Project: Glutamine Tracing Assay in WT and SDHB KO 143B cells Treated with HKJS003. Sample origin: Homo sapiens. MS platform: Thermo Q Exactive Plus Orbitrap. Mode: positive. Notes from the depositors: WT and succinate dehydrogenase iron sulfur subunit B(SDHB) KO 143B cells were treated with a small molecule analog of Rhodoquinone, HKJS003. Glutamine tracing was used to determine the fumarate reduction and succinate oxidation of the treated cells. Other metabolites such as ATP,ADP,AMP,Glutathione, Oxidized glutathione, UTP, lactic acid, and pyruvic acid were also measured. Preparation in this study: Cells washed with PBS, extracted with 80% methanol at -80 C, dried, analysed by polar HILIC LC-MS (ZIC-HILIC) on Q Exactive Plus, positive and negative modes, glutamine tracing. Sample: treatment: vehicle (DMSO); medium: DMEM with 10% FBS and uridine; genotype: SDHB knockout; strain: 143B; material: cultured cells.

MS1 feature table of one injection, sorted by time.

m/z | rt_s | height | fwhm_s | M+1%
331.227 | 127 | 3.0e5 | 12 | 31
361.237 | 127 | 2.6e5 | 12 | 36
171.138 | 127 | 2.2e5 | 10 | -
243.183 | 127 | 1.8e5 | 10 | -
798.599 | 127 | 1.7e5 | 19 | -
277.200 | 127 | 1.5e5 | 13 | -
387.180 | 127 | 1.5e5 | 10 | -
159.065 | 127 | 1.4e5 | 7 | -
286.274 | 127 | 1.1e5 | 9 | -
483.311 | 127 | 8.5e4 | 9 | -
140.011 | 127 | 8.3e4 | 20 | -
732.587 | 129 | 4.7e5 | 20 | 47
82.956 | 129 | 3.3e5 | 25 | -
800.616 | 129 | 3.2e5 | 22 | 47
775.603 | 129 | 3.1e5 | 23 | 27
343.227 | 129 | 3.0e5 | 12 | -
524.299 | 129 | 2.8e5 | 10 | 37
367.132 | 129 | 2.8e5 | 9 | -
686.202 | 129 | 2.1e5 | 30 | -
759.223 | 129 | 1.9e5 | 33 | -
766.606 | 129 | 1.6e5 | 22 | 32
313.216 | 129 | 1.4e5 | 10 | -
125.000 | 129 | 1.4e5 | 19 | -
355.227 | 129 | 8.9e4 | 10 | -
82.955 | 129 | 7.7e4 | 27 | -
78.286 | 129 | 7.0e4 | 22 | -
87.623 | 129 | 6.7e4 | 14 | -
77.951 | 129 | 3.9e4 | 6 | -
373.237 | 130 | 3.0e5 | 12 | 18
689.559 | 130 | 2.6e5 | 19 | -
526.314 | 130 | 2.3e5 | 10 | -
550.351 | 130 | 1.8e5 | 10 | -
634.481 | 130 | 1.5e5 | 13 | -
536.408 | 130 | 1.2e5 | 9 | -
729.592 | 130 | 1.2e5 | 20 | -
316.321 | 130 | 9.9e4 | 17 | -
424.306 | 130 | 8.0e4 | 9 | -
792.624 | 130 | 6.8e4 | 30 | -
272.132 | 131 | 3.1e5 | 9 | -
183.078 | 131 | 1.4e5 | 17 | -
583.324 | 131 | 1.2e5 | 10 | -
601.335 | 131 | 1.1e5 | 9 | -
599.320 | 131 | 9.4e4 | 9 | -
172.170 | 131 | 9.4e4 | 10 | -
121.101 | 131 | 5.2e4 | 17 | -
482.325 | 133 | 3.0e5 | 14 | 27
480.309 | 133 | 3.0e5 | 10 | 20
758.222 | 133 | 2.8e5 | 32 | -
550.387 | 133 | 2.7e5 | 10 | 43
331.205 | 133 | 2.4e5 | 9 | -
426.358 | 133 | 1.8e5 | 9 | -
251.164 | 133 | 1.7e5 | 17 | -
78.175 | 133 | 1.7e5 | 12 | -
233.154 | 133 | 1.7e5 | 19 | -
722.595 | 133 | 1.5e5 | 29 | -
606.450 | 133 | 1.2e5 | 13 | -
834.240 | 133 | 9.1e4 | 41 | -
502.293 | 133 | 7.6e4 | 6 | -
391.248 | 133 | 7.2e4 | 12 | -
538.424 | 133 | 5.7e4 | 7 | -
436.355 | 134 | 4.9e5 | 10 | 33
544.340 | 134 | 3.6e5 | 9 | 24
400.342 | 134 | 2.7e5 | 12 | 25
466.330 | 134 | 2.7e5 | 12 | 30
546.356 | 134 | 2.3e5 | 9 | -
307.111 | 134 | 2.3e5 | 9 | -
506.361 | 134 | 2.2e5 | 12 | 28
438.298 | 134 | 2.0e5 | 9 | -
568.340 | 134 | 1.8e5 | 9 | -
760.220 | 134 | 1.5e5 | 32 | 44
832.240 | 134 | 1.4e5 | 26 | -
494.361 | 134 | 1.4e5 | 17 | -
161.042 | 134 | 1.3e5 | 6 | -
570.356 | 134 | 1.2e5 | 9 | -
707.594 | 134 | 1.2e5 | 20 | -
142.032 | 134 | 1.1e5 | 7 | -
422.174 | 134 | 8.5e4 | 7 | -
636.496 | 134 | 8.2e4 | 16 | -
220.170 | 134 | 5.8e4 | 13 | -
119.086 | 134 | 5.8e4 | 19 | -
373.062 | 136 | 2.0e5 | 7 | -
510.357 | 136 | 2.0e5 | 12 | -
189.069 | 136 | 1.5e5 | 7 | -
123.081 | 136 | 1.3e5 | 22 | -
255.149 | 136 | 9.9e4 | 9 | -
800.651 | 136 | 9.6e4 | 25 | -
422.339 | 136 | 8.7e4 | 10 | -
520.509 | 136 | 7.0e4 | 26 | -
536.373 | 136 | 6.5e4 | 25 | -
86.070 | 136 | 4.5e4 | 10 | -
520.340 | 137 | 2.8e5 | 10 | 25
454.293 | 137 | 1.6e5 | 10 | -
811.666 | 137 | 1.2e5 | 25 | -
251.185 | 137 | 1.1e5 | 9 | -
500.354 | 137 | 1.0e5 | 10 | -
399.358 | 137 | 6.5e4 | 6 | -
281.175 | 137 | 6.5e4 | 12 | -
813.684 | 139 | 4.0e5 | 25 | 51
408.324 | 139 | 3.3e5 | 12 | -
706.594 | 139 | 2.5e5 | 23 | -
92.037 | 139 | 2.4e5 | 131 | -
288.290 | 139 | 2.3e5 | 19 | 25
508.341 | 139 | 1.4e5 | 13 | -
518.322 | 139 | 1.1e5 | 10 | -
802.666 | 139 | 5.3e4 | 6 | -
377.229 | 139 | 5.2e4 | 41 | -
371.327 | 140 | 2.2e5 | 7 | -
120.081 | 140 | 2.0e5 | 12 | -
491.361 | 140 | 1.4e5 | 9 | -
731.606 | 140 | 1.1e5 | 22 | -
833.241 | 140 | 1.1e5 | 26 | -
230.248 | 140 | 9.2e4 | 7 | -
787.665 | 140 | 7.6e4 | 13 | -
411.358 | 140 | 7.3e4 | 9 | -
353.048 | 140 | 6.8e4 | 9 | -
372.310 | 140 | 6.4e4 | 6 | -
504.343 | 140 | 6.2e4 | 10 | -
97.065 | 140 | 6.0e4 | 22 | -
725.557 | 140 | 5.9e4 | 31 | -
702.538 | 140 | 5.9e4 | 19 | -
468.309 | 142 | 3.5e5 | 10 | 32
180.102 | 142 | 3.0e5 | 9 | -
274.274 | 142 | 2.4e5 | 12 | -
218.154 | 142 | 1.1e5 | 12 | -
476.307 | 142 | 1.0e5 | 10 | -
212.118 | 142 | 7.2e4 | 80 | -
812.672 | 142 | 5.9e4 | 16 | -
272.107 | 142 | 5.8e4 | 7 | -
298.274 | 143 | 3.6e5 | 15 | 28
226.180 | 143 | 3.0e5 | 9 | -
244.191 | 143 | 1.8e5 | 9 | -
432.281 | 143 | 1.5e5 | 12 | -
280.264 | 143 | 1.5e5 | 13 | -
268.263 | 143 | 8.2e4 | 10 | -
188.143 | 144 | 1.6e5 | 16 | -
190.090 | 144 | 1.2e5 | 7 | -
190.032 | 144 | 6.9e4 | 9 | -
785.652 | 144 | 5.6e4 | 25 | -
385.343 | 144 | 4.9e4 | 7 | -
191.129 | 144 | 4.3e4 | 56 | -
246.152 | 144 | 4.2e4 | 114 | -
388.254 | 146 | 1.9e5 | 9 | -
272.258 | 146 | 1.7e5 | 15 | -
164.074 | 146 | 1.3e5 | 7 | -
286.274 | 146 | 1.2e5 | 13 | -
815.696 | 146 | 1.2e5 | 25 | -
246.243 | 146 | 1.1e5 | 10 | -
245.186 | 146 | 8.8e4 | 10 | -
240.232 | 146 | 8.2e4 | 10 | -
202.217 | 146 | 7.6e4 | 9 | -
658.511 | 146 | 6.0e4 | 19 | -
119.084 | 146 | 3.7e4 | 45 | -
219.113 | 147 | 2.9e5 | 10 | -
344.228 | 147 | 2.8e5 | 7 | -
202.086 | 147 | 2.5e5 | 9 | -
254.248 | 147 | 1.0e5 | 12 | -
316.285 | 147 | 9.6e4 | 13 | -
907.260 | 147 | 7.6e4 | 23 | 60
265.112 | 147 | 6.6e4 | 7 | -
906.260 | 147 | 6.1e4 | 26 | -
314.269 | 147 | 4.3e4 | 18 | -
167.107 | 147 | 4.0e4 | 25 | -
206.154 | 147 | 3.6e4 | 53 | -
184.061 | 149 | 1.7e5 | 6 | -
138.091 | 149 | 7.6e4 | 20 | -
342.239 | 149 | 6.8e4 | 6 | -
185.201 | 149 | 4.5e4 | 19 | -
358.234 | 149 | 3.3e4 | 9 | -
302.305 | 150 | 3.9e5 | 13 | 17
300.202 | 150 | 2.7e5 | 7 | -
283.175 | 150 | 2.1e5 | 6 | -
284.197 | 150 | 1.1e5 | 12 | -
231.170 | 150 | 1.1e5 | 6 | -
134.064 | 150 | 8.4e4 | 16 | -
192.160 | 150 | 7.7e4 | 7 | -
265.130 | 150 | 7.1e4 | 9 | -
326.378 | 150 | 5.1e4 | 15 | -
634.453 | 150 | 4.0e4 | 18 | -
163.123 | 150 | 3.2e4 | 12 | -
178.130 | 150 | 3.1e4 | 13 | -
239.139 | 152 | 3.7e5 | 20 | 20
528.180 | 152 | 3.4e5 | 6 | -
196.097 | 152 | 2.2e5 | 9 | -
353.116 | 152 | 2.2e5 | 6 | -
573.238 | 152 | 1.9e5 | 6 | -
194.081 | 152 | 1.8e5 | 22 | -
261.069 | 152 | 1.7e5 | 6 | -
256.176 | 152 | 1.1e5 | 6 | -
328.223 | 152 | 8.9e4 | 6 | -
222.112 | 152 | 8.8e4 | 7 | -
292.108 | 152 | 8.7e4 | 12 | -
136.076 | 152 | 6.9e4 | 16 | -
140.107 | 152 | 5.4e4 | 143 | -
133.086 | 152 | 4.9e4 | 9 | -
186.113 | 153 | 8.8e4 | 19 | -
118.082 | 153 | 5.5e4 | 34 | -
126.103 | 153 | 3.0e4 | 48 | -
84.045 | 153 | 2.8e4 | 6 | -
195.123 | 155 | 4.7e5 | 18 | 8
352.075 | 155 | 1.4e5 | 15 | -
